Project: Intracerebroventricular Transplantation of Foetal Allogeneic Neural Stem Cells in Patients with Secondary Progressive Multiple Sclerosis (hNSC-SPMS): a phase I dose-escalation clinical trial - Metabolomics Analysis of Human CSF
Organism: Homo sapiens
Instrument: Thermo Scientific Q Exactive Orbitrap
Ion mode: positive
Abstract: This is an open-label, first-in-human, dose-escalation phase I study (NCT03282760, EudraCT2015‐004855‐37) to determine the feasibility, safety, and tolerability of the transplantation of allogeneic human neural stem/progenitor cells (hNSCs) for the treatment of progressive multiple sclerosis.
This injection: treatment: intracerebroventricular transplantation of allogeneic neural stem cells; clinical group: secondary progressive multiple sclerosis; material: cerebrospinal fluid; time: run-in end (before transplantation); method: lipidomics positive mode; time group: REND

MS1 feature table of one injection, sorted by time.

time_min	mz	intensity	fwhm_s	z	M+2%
0.37	508.9350	2.8e5	5	-	-
0.37	487.1094	2.8e5	22	-	-
0.37	191.0766	2.7e5	11	-	-
0.39	292.9595	9.6e6	6	1	2
0.39	456.9656	3.4e6	6	1	-
0.39	538.9688	3.1e6	6	1	-
0.39	128.9535	2.8e6	7	-	-
0.39	374.9625	2.6e6	7	1	-
0.39	339.0541	1.7e6	6	1	13
0.39	202.9693	1.2e6	9	-	-
0.39	250.9489	1.1e6	6	-	-
0.39	332.9519	7.8e5	6	-	-
0.39	308.9334	6.6e5	7	-	-
0.39	316.9207	6.2e5	6	-	-
0.39	144.9848	5.9e5	9	-	-
0.39	254.1725	5.6e5	6	-	-
0.39	414.9549	5.5e5	6	-	-
0.39	496.9580	5.4e5	6	-	-
0.39	144.9274	5.3e5	7	-	-
0.39	562.9298	4.7e5	5	-	-
0.39	390.9105	4.7e5	5	-	-
0.39	398.9237	4.3e5	5	-	-
0.39	308.9077	4.2e5	5	-	-
0.39	480.9269	4.1e5	5	-	-
0.39	242.9618	4.0e5	7	-	-
0.39	472.9138	3.6e5	5	-	-
0.39	644.9322	3.5e5	6	-	-
0.39	146.0189	3.3e5	16	-	-
0.39	620.8879	3.2e5	5	-	-
0.39	554.9173	2.9e5	5	-	-
0.39	633.1498	2.9e5	22	1	-
0.39	702.8915	2.6e5	5	-	-
0.39	578.9610	2.6e5	5	-	-
0.41	263.0561	3.7e6	5	-	-
0.41	285.0379	6.4e5	5	-	-
0.41	268.1883	5.1e5	5	-	-
0.41	264.0551	4.0e5	5	-	-
0.41	265.0530	3.9e5	5	-	-
0.41	265.0353	3.4e5	6	-	-
0.41	355.0283	2.7e5	5	-	-
0.45	282.2039	2.1e6	14	1	-
0.45	298.1778	2.8e5	8	-	-
0.47	247.0038	8.2e5	46	1	15
0.49	453.1669	2.6e7	5	1	5
0.49	473.2643	2.0e7	8	1	5
0.49	437.1931	2.0e7	5	1	4
0.49	415.2111	1.5e7	5	1	4
0.49	867.3704	2.8e6	5	1	-
0.49	432.2378	2.0e6	5	1	5
0.49	851.3966	1.3e6	5	1	-
0.49	329.0068	1.0e6	37	1	-
0.49	261.1095	7.7e5	8	1	-
0.49	281.1381	4.4e5	5	-	-
0.49	228.1957	4.4e5	9	1	-
0.49	460.2688	2.8e5	6	-	-
0.49	502.3161	2.6e5	6	-	-
0.51	493.0129	4.7e5	22	1	-
0.51	411.0099	4.5e5	31	1	-
0.51	575.0161	2.6e5	18	1	-
0.62	344.9844	5.5e5	38	-	-
0.62	262.9816	3.1e5	48	-	-
0.64	413.0728	5.6e5	5	1	19
0.64	429.0469	3.0e5	7	1	21
0.69	263.0560	2.3e6	6	-	-
0.69	285.0380	3.6e5	6	-	-
0.69	264.0554	2.9e5	6	-	-
0.69	323.0646	2.6e5	9	1	21
0.69	309.2059	2.5e5	5	-	-
0.75	223.0635	2.4e7	6	-	-
0.75	337.0745	2.0e7	6	1	14
0.75	297.0822	9.7e6	6	-	-
0.75	299.0615	6.4e6	8	-	-
0.75	225.0428	5.4e6	6	-	-
0.75	224.0625	3.1e6	6	1	7
0.75	225.0602	2.6e6	6	1	3
0.75	353.0485	2.5e6	6	1	21
0.75	315.0927	2.4e6	6	-	-
0.75	281.0507	2.3e6	6	-	-
0.75	227.0219	2.2e6	6	-	-
0.75	298.0816	1.9e6	6	-	-
0.75	341.1083	1.8e6	8	1	13
0.75	248.0587	1.7e6	6	-	-
0.75	283.1210	1.7e6	6	-	-
0.75	299.0787	1.4e6	6	1	5
0.75	229.0013	1.3e6	6	-	-
0.75	250.0380	1.3e6	6	-	-
0.75	300.0607	1.2e6	8	-	-
0.75	332.1192	1.1e6	6	-	-
0.75	322.0774	1.0e6	8	1	12
0.75	301.0582	9.3e5	8	-	-
0.75	264.0900	9.1e5	6	-	-
0.75	285.1002	7.8e5	8	-	-
0.75	226.0418	7.3e5	6	1	-
0.75	252.0172	7.0e5	6	-	-
0.75	227.0395	5.4e5	6	-	-
0.75	287.0795	5.1e5	8	-	-
0.75	207.0316	4.6e5	6	-	-
0.75	316.0920	4.5e5	6	-	-
0.75	359.0563	4.2e5	6	1	-
0.75	269.0689	4.2e5	8	-	-
